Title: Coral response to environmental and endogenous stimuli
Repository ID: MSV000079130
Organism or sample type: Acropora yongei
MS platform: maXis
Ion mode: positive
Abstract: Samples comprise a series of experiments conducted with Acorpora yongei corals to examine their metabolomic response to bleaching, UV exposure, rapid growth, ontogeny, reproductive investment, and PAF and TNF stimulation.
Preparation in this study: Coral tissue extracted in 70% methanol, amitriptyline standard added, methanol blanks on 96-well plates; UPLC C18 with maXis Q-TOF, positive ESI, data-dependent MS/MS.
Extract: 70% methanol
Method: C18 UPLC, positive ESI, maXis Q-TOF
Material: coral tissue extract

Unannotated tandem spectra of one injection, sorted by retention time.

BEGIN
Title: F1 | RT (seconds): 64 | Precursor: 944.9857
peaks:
[132.991,32]
[676.676,17]
[867.839,11]
[886.434,10]
[944.988,100]
END

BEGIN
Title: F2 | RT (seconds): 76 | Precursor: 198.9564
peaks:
[96.959,12]
[97.943,14]
[101.950,14]
[105.878,14]
[112.953,13]
[113.943,12]
[116.932,10]
[120.958,26]
[121.952,12]
[122.949,42]
[123.075,11]
[124.937,5]
[128.986,12]
[134.943,30]
[135.947,20]
[138.953,28]
[139.953,16]
[140.961,53]
[148.948,15]
[150.959,14]
[151.911,12]
[156.962,81]
[158.968,51]
[159.958,13]
[166.963,17]
[168.917,9]
[168.957,14]
[170.972,14]
[174.975,100]
[175.930,10]
[175.978,16]
[175.987,28]
[176.980,23]
[177.971,18]
END

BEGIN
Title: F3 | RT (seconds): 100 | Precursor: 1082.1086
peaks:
[115.054,13]
[117.065,15]
[143.886,19]
[144.080,100]
[144.106,7]
[145.086,27]
[161.108,77]
[161.161,7]
[162.110,31]
[239.094,14]
[266.148,10]
[277.928,12]
[772.903,11]
[797.073,7]
[818.311,12]
[922.022,11]
[944.983,14]
[1056.925,8]
[1056.996,13]
[1058.925,12]
END

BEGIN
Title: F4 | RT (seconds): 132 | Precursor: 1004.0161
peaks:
[787.813,14]
[795.187,5]
[827.342,15]
[834.628,9]
[858.857,6]
[943.992,100]
[944.113,10]
[944.560,8]
[944.682,12]
[944.994,30]
[945.095,11]
[945.349,5]
[950.447,8]
[965.309,6]
END

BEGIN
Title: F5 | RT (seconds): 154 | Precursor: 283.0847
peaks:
[101.950,9]
[119.035,10]
[120.080,7]
[123.122,8]
[124.080,6]
[124.992,7]
[134.941,8]
[136.063,100]
[136.156,4]
[137.065,20]
[141.090,6]
[146.992,6]
[148.989,8]
[149.145,10]
[150.895,8]
[161.980,4]
[168.940,6]
[182.939,8]
[185.925,8]
[190.924,8]
[199.010,7]
[221.923,11]
[223.143,10]
[224.889,8]
[228.888,4]
[229.198,8]
[232.937,7]
[235.914,12]
[238.928,8]
[251.985,8]
[264.906,6]
[274.977,7]
[280.934,5]
[281.107,6]
[281.262,8]
END

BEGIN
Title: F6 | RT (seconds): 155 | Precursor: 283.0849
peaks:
[113.964,8]
[119.041,16]
[120.038,8]
[127.113,7]
[128.991,10]
[133.096,8]
[136.062,100]
[137.062,26]
[150.944,8]
[161.022,12]
[167.918,8]
[180.904,7]
[183.944,8]
[193.983,13]
[214.923,7]
[215.040,9]
[215.151,7]
[218.748,8]
[219.941,12]
[221.908,9]
[223.096,10]
[224.937,9]
[226.153,8]
[226.938,8]
[226.974,10]
[227.889,7]
[237.908,9]
[238.068,9]
[239.245,8]
[239.932,8]
[240.938,9]
[248.952,9]
[259.906,8]
[263.906,10]
[270.897,8]
[281.253,8]
END

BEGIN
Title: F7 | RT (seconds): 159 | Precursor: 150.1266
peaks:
[91.052,7]
[92.897,6]
[106.064,7]
[107.106,11]
[108.078,7]
[108.989,6]
[115.003,9]
[116.930,7]
[120.081,15]
[120.121,4]
[121.083,7]
[122.059,5]
[122.099,11]
[134.097,52]
[134.840,5]
[134.939,7]
[135.104,100]
[135.970,7]
[136.000,8]
[136.106,14]
[136.133,5]
[150.127,17]
END

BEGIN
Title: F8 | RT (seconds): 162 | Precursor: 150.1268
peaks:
[91.051,7]
[103.057,5]
[106.066,6]
[107.075,7]
[117.074,6]
[118.062,4]
[120.049,5]
[120.080,22]
[122.097,8]
[123.099,7]
[133.085,8]
[134.097,64]
[135.105,100]
[135.143,5]
[136.035,6]
[136.072,5]
[136.108,20]
[148.106,7]
END

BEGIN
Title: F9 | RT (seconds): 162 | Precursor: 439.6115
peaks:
[112.060,6]
[119.027,6]
[126.056,8]
[136.062,100]
[137.064,8]
[143.114,8]
[148.056,7]
[152.056,7]
[184.074,10]
[213.159,8]
[216.088,36]
[217.099,7]
[219.151,6]
[226.156,8]
[238.074,7]
[241.098,8]
[247.106,8]
[310.155,6]
[312.036,6]
[323.065,8]
[323.362,9]
[332.078,16]
[333.079,8]
[336.819,8]
[344.374,7]
[347.208,6]
[355.891,13]
[368.148,9]
[374.861,7]
[398.217,10]
[398.777,6]
[413.050,7]
[414.026,7]
[419.213,8]
[421.269,9]
[425.105,8]
END

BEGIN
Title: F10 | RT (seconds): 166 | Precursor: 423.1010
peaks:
[94.040,14]
[98.062,16]
[112.050,100]
[113.054,13]
[129.103,19]
[136.064,89]
[144.106,15]
[184.082,16]
[209.076,13]
[216.089,13]
[217.085,14]
[219.068,12]
[225.080,12]
[233.089,16]
[239.147,13]
[242.144,13]
[261.135,19]
[266.119,12]
[280.159,12]
[290.048,13]
[298.105,15]
[303.018,14]
[307.078,17]
[321.022,13]
[339.318,20]
[343.175,12]
[343.883,17]
[359.097,15]
[359.223,17]
[362.306,12]
[365.937,17]
[367.171,14]
[371.205,13]
[379.150,15]
[392.097,16]
[407.954,15]
END

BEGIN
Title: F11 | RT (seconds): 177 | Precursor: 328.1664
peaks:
[98.079,15]
[120.078,16]
[121.063,14]
[123.077,14]
[128.038,36]
[129.047,17]
[129.098,17]
[130.040,17]
[131.045,15]
[131.928,14]
[137.030,14]
[141.047,36]
[142.049,14]
[151.078,14]
[154.043,17]
[155.035,13]
[156.058,25]
[157.039,14]
[158.078,18]
[172.942,15]
[177.110,15]
[181.124,14]
[184.062,21]
[185.041,39]
[186.045,16]
[186.993,18]
[202.064,100]
[203.062,56]
[218.130,17]
[229.894,14]
[231.972,14]
[241.133,14]
[242.944,18]
[274.122,23]
[274.937,15]
[284.070,15]
END

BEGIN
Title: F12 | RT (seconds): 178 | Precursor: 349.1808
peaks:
[102.053,9]
[103.055,12]
[110.076,9]
[110.099,11]
[112.037,9]
[120.088,10]
[135.002,9]
[136.077,9]
[139.034,10]
[141.048,10]
[143.035,12]
[149.009,8]
[154.943,10]
[158.040,14]
[159.078,9]
[159.095,10]
[176.012,10]
[177.091,9]
[179.019,10]
[181.134,12]
[183.030,11]
[184.071,12]
[188.067,9]
[195.033,11]
[211.031,11]
[219.048,9]
[226.120,9]
[232.873,11]
[238.108,10]
[248.946,9]
[249.096,12]
[276.871,10]
[305.859,9]
[326.925,10]
[332.182,9]
[349.186,100]
END
